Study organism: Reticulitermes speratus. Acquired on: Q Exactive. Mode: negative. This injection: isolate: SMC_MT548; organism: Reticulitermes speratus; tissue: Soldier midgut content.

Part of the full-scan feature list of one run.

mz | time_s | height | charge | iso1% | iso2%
572.789 | 1768 | 1.6e4 | - | - | -
663.459 | 1768 | 1.4e4 | - | - | -
384.934 | 1768 | 1.3e4 | - | - | -
489.827 | 1770 | 1.4e4 | - | - | -
601.793 | 1772 | 1.3e4 | - | - | -
830.496 | 1773 | 1.3e4 | - | - | -
563.127 | 1776 | 1.3e4 | - | - | -
657.256 | 1777 | 1.5e4 | - | - | -
451.867 | 1781 | 1.6e4 | - | - | -
410.934 | 1781 | 1.5e4 | - | - | -
422.944 | 1783 | 1.2e4 | - | - | -
376.947 | 1785 | 1.2e4 | - | - | -
533.291 | 1786 | 2.7e4 | - | - | -
807.501 | 1786 | 1.5e4 | - | - | -
516.818 | 1786 | 1.4e4 | - | - | -
588.762 | 1786 | 1.4e4 | - | - | -
273.893 | 1788 | 1.5e4 | - | - | -
434.164 | 1788 | 1.2e4 | - | - | -
357.061 | 1788 | 1.2e4 | - | - | -
335.862 | 1791 | 3.2e4 | - | - | -
488.808 | 1791 | 2.9e4 | - | - | -
443.830 | 1791 | 2.3e4 | - | - | -
533.806 | 1791 | 1.8e4 | - | - | -
402.834 | 1791 | 1.3e4 | - | - | -
375.843 | 1794 | 2.3e4 | - | - | -
349.868 | 1794 | 1.4e4 | - | - | -
500.784 | 1796 | 1.3e4 | - | - | -
584.806 | 1800 | 1.5e4 | - | - | -
487.810 | 1801 | 1.7e4 | - | - | -
788.508 | 1805 | 2.5e4 | - | - | -
453.821 | 1805 | 1.4e4 | - | - | -
344.877 | 1806 | 2.8e4 | - | - | -
286.874 | 1806 | 1.6e4 | - | - | -
546.839 | 1808 | 3.0e4 | - | - | -
516.817 | 1808 | 1.4e4 | - | - | -
454.892 | 1809 | 1.5e4 | - | - | -
304.958 | 1809 | 1.4e4 | - | - | -
585.819 | 1813 | 1.5e4 | - | - | -
438.917 | 1814 | 1.8e4 | - | - | -
521.809 | 1814 | 1.6e4 | - | - | -
416.846 | 1816 | 3.3e4 | - | - | -
361.889 | 1816 | 3.3e4 | - | - | -
440.791 | 1816 | 2.3e4 | - | - | -
236.929 | 1816 | 2.2e4 | - | - | -
468.895 | 1816 | 2.0e4 | - | - | -
492.805 | 1816 | 1.6e4 | - | - | -
432.819 | 1816 | 1.4e4 | - | - | -
435.893 | 1816 | 1.4e4 | - | - | -
484.833 | 1816 | 1.4e4 | - | - | -
333.939 | 1816 | 1.3e4 | - | - | -
703.262 | 1818 | 1.5e4 | - | - | -
539.823 | 1820 | 2.6e4 | - | - | -
496.157 | 1820 | 1.6e4 | - | - | -
448.830 | 1820 | 1.5e4 | - | - | -
290.934 | 1820 | 1.4e4 | - | - | -
376.891 | 1820 | 1.3e4 | - | - | -
360.974 | 1820 | 1.3e4 | - | - | -
338.866 | 1820 | 1.2e4 | - | - | -
505.801 | 1822 | 1.4e4 | - | - | -
414.860 | 1824 | 1.2e4 | - | - | -
370.930 | 1825 | 1.7e4 | - | - | -
343.124 | 1827 | 1.6e4 | - | - | -
254.905 | 1827 | 1.4e4 | - | - | -
408.894 | 1827 | 1.3e4 | - | - | -
648.460 | 1828 | 1.4e4 | - | - | -
337.862 | 1828 | 1.4e4 | - | - | -
315.965 | 1828 | 1.2e4 | - | - | -
226.965 | 1830 | 3.1e4 | - | - | -
409.867 | 1832 | 2.3e4 | - | - | -
399.853 | 1832 | 1.7e4 | - | - | -
585.819 | 1832 | 1.4e4 | - | - | -
440.923 | 1832 | 1.3e4 | - | - | -
316.947 | 1834 | 3.1e4 | - | - | -
795.502 | 1835 | 2.1e4 | - | - | -
572.789 | 1835 | 1.7e4 | - | - | -
475.848 | 1835 | 1.4e4 | - | - | -
588.763 | 1837 | 1.7e4 | - | - | -
283.929 | 1837 | 1.6e4 | - | - | -
431.996 | 1837 | 1.4e4 | - | - | -
562.813 | 1840 | 2.3e4 | - | - | -
707.486 | 1840 | 1.9e4 | - | - | -
677.475 | 1840 | 1.9e4 | - | - | -
788.508 | 1840 | 1.7e4 | - | - | -
264.874 | 1840 | 1.4e4 | - | - | -
630.801 | 1842 | 1.5e4 | - | - | -
348.939 | 1843 | 1.4e4 | - | - | -
563.127 | 1845 | 1.5e4 | - | - | -
377.937 | 1845 | 1.5e4 | - | - | -
480.851 | 1845 | 1.4e4 | - | - | -
465.306 | 1848 | 3.3e4 | 1 | 40 | -
852.561 | 1848 | 2.0e4 | - | - | -
821.518 | 1850 | 2.7e4 | 1 | 49 | -
648.460 | 1852 | 1.3e4 | - | - | -
500.783 | 1852 | 1.3e4 | - | - | -
342.824 | 1854 | 1.3e4 | - | - | -
584.806 | 1860 | 1.4e4 | - | - | -
617.502 | 1860 | 1.3e4 | - | - | -
445.832 | 1863 | 1.5e4 | - | - | -
424.910 | 1863 | 1.2e4 | - | - | -
434.164 | 1863 | 1.2e4 | - | - | -
